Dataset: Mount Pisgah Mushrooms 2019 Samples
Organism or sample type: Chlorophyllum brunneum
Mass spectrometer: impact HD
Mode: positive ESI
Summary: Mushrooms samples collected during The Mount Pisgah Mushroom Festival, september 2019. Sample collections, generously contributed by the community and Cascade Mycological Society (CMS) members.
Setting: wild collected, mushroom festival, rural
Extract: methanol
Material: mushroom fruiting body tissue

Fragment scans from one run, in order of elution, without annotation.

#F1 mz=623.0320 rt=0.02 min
M/Z,Relative intensity
331.9426,7
393.9632,18
415.9665,12
455.9813,15
475.9902,19
477.9854,29
540.0035,83
541.0052,8
558.0149,26
623.0320,100

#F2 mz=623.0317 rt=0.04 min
M/Z,Relative intensity
331.9420,11
393.9635,19
413.9707,11
415.9659,13
455.9838,19
475.9894,19
477.9854,36
540.0036,94
558.0156,30
623.0330,100

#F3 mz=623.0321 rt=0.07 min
M/Z,Relative intensity
331.9418,9
393.9623,20
413.9709,11
455.9808,18
475.9908,16
477.9841,28
540.0038,81
541.0060,10
558.0146,25
623.0316,100

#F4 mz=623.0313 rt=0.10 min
M/Z,Relative intensity
393.9625,14
413.9691,8
415.9654,8
455.9822,15
475.9910,14
477.9856,28
540.0038,76
541.0056,8
558.0135,27
623.0319,100

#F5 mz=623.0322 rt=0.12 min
M/Z,Relative intensity
393.9629,17
413.9707,11
415.9668,12
455.9803,14
475.9908,17
477.9843,34
540.0038,83
541.0070,9
558.0151,26
623.0312,100

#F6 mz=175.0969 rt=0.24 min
M/Z,Relative intensity
70.0307,100
71.0155,3
71.0337,6
84.0496,4
112.0578,3
116.0423,15
130.0716,20
158.0694,4
173.0692,5
175.0963,5

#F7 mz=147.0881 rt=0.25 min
M/Z,Relative intensity
84.0121,100
84.0487,18
85.0143,3
85.0519,7
87.0118,70
88.0165,2
102.0228,3
130.0236,5
144.0759,2
145.0790,3

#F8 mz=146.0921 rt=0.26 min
M/Z,Relative intensity
84.0119,38
84.0488,100
84.9966,4
85.0516,9
87.0119,94
102.0244,3
129.0512,11
130.0228,4
144.0762,53
146.0916,32

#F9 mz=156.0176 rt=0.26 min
M/Z,Relative intensity
68.0146,9
82.0195,7
83.0275,29
93.0129,15
95.0297,100
96.0318,5
110.0423,30
113.0430,7
154.1092,16
156.0177,6

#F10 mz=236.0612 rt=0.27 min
M/Z,Relative intensity
84.0118,5
104.0772,78
105.0805,4
110.0310,5
118.0578,100
119.0621,8
148.9863,25
162.0188,46
177.0436,18
236.0621,6

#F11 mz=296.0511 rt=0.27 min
M/Z,Relative intensity
71.0393,4
86.0640,23
104.0769,100
105.0802,4
117.9767,3
118.0578,6
161.9712,16
182.0361,4
236.9736,22
296.0507,11

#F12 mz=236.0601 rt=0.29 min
M/Z,Relative intensity
84.0123,5
104.0765,100
105.0806,6
110.0306,7
118.0574,54
119.0613,3
148.9854,31
162.0180,62
177.0426,31
236.0606,7

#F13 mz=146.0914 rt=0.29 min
M/Z,Relative intensity
72.0454,2
84.0116,36
84.0481,100
85.0507,10
87.0116,75
88.0157,2
102.0255,2
129.0503,9
144.0754,51
146.0917,28

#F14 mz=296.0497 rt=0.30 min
M/Z,Relative intensity
86.0641,27
104.0766,100
105.0791,5
117.9766,4
118.0581,7
156.0172,3
161.9703,10
182.0347,9
236.9729,23
296.0504,12

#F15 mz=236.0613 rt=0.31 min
M/Z,Relative intensity
84.0121,9
104.0771,100
105.0811,9
110.0309,13
118.0580,87
119.0604,6
132.0755,4
148.9854,20
162.0184,36
177.0428,15

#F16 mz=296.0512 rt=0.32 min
M/Z,Relative intensity
86.0648,18
104.0772,100
118.0587,13
130.0237,14
132.0751,23
147.0518,6
161.9715,9
168.1263,47
236.9747,19
296.0509,6

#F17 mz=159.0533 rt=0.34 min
M/Z,Relative intensity
72.0106,13
83.0284,100
84.0127,47
84.0335,5
95.0298,22
96.0141,12
97.0459,6
113.0428,51
157.0744,6
159.0532,39

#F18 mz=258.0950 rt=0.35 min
M/Z,Relative intensity
86.0649,27
98.9543,13
104.0778,72
118.0589,6
124.0126,90
124.9732,100
125.0153,6
166.0407,14
184.0526,60
258.0948,5

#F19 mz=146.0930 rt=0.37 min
M/Z,Relative intensity
81.0374,8
84.0128,98
84.0491,100
86.0279,5
87.0128,31
98.0669,50
99.0701,8
130.0249,9
144.0772,49
146.0923,10

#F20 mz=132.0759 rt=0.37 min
M/Z,Relative intensity
69.0352,14
70.0318,3
72.0470,3
84.0123,30
84.0482,6
85.0156,4
86.0650,100
87.0700,5
103.0259,6
132.0762,5

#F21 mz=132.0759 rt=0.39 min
M/Z,Relative intensity
69.0355,13
73.0315,2
77.0054,7
84.0125,28
86.0652,100
87.0672,8
103.0260,7
104.0307,3
105.0159,6
132.0783,3

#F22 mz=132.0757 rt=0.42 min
M/Z,Relative intensity
69.0356,11
77.0052,11
84.0122,28
86.0648,100
95.0186,9
102.0157,4
103.0251,21
104.0275,7
105.0153,9
132.0743,10

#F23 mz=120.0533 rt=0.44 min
M/Z,Relative intensity
77.0055,57
78.0089,7
91.0235,51
95.0191,24
102.0178,6
103.0247,100
104.0272,17
105.0154,37
118.0381,12
120.0539,13

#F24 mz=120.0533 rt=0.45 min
M/Z,Relative intensity
77.0056,83
78.0100,9
91.0233,46
95.0190,23
102.0165,13
103.0248,100
104.0282,16
105.0153,39
118.0373,8
120.0540,20

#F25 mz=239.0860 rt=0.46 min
M/Z,Relative intensity
84.0125,77
91.0063,4
93.0030,5
108.0155,14
110.0314,100
130.0233,10
146.0355,4
175.0658,11
176.0486,15
222.0582,24

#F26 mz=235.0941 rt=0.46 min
M/Z,Relative intensity
84.0124,91
84.9971,6
89.0107,100
96.0142,10
98.0302,16
110.0313,10
124.0489,43
130.0235,11
172.0567,11
218.0664,20

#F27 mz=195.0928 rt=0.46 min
M/Z,Relative intensity
68.0150,3
95.0300,43
108.0157,100
109.0199,6
110.0314,10
136.0133,19
149.0832,14
178.0647,46
179.0679,4
195.0928,6

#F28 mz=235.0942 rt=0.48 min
M/Z,Relative intensity
84.0126,92
89.0108,100
96.0144,9
98.0301,12
110.0321,7
124.0488,49
130.0242,12
170.0595,6
172.0566,15
218.0656,20

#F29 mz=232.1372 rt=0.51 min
M/Z,Relative intensity
84.0125,66
84.9967,100
89.0107,71
96.0140,10
98.0301,10
124.0490,32
127.0059,9
144.0774,12
173.0577,10
218.0658,13

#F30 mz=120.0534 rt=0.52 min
M/Z,Relative intensity
77.0058,48
78.0094,5
91.0234,46
95.0190,21
102.0163,9
103.0249,100
104.0290,17
105.0158,32
118.0386,10
120.0534,19
